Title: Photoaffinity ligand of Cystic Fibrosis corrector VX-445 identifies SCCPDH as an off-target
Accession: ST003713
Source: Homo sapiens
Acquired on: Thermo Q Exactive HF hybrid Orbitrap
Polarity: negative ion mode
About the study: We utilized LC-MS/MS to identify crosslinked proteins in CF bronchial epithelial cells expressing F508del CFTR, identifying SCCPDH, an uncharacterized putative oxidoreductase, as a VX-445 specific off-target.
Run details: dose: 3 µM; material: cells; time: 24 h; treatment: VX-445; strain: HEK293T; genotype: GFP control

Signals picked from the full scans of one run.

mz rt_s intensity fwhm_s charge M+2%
80.963 515 2.9e4 8 - -
987.858 515 2.3e4 5 - -
128.035 515 1.1e5 8 1 -
671.945 515 7.4e4 7 - -
488.878 515 1.2e5 6 - -
196.950 515 3.4e4 7 - -
98.974 515 6.2e4 7 - -
769.922 515 5.9e4 6 - -
586.855 515 5.1e4 5 - -
693.927 515 4.4e4 11 - -
294.928 515 3.3e4 6 - -
158.925 516 1.8e5 3 - -
178.884 516 6.6e4 4 - -
174.955 516 9.0e4 5 - -
320.062 516 5.9e4 17 - -
867.900 516 3.1e4 6 - -
836.346 516 2.6e4 3 - -
776.366 516 2.3e4 3 - -
261.073 517 2.5e5 6 - -
196.894 517 2.4e5 6 - -
259.022 517 5.4e4 6 - -
444.820 517 3.7e4 8 - -
197.895 517 2.9e4 11 - -
112.985 517 1.6e5 2 - -
128.035 517 1.1e5 5 - -
510.859 517 9.8e4 9 - -
608.837 517 5.2e4 7 - -
412.882 518 2.2e5 11 - -
356.999 518 3.7e4 6 - -
706.815 518 2.9e4 6 - -
116.928 518 7.9e4 2 - -
196.894 519 2.2e5 7 - -
314.906 519 1.5e5 14 - -
112.985 519 1.8e5 3 - -
229.012 519 6.1e4 3 - -
532.842 519 4.3e4 13 - -
198.918 519 2.9e4 35 - -
445.017 519 2.3e4 6 - -
216.928 520 9.3e4 9 - -
116.928 520 9.0e4 3 - -
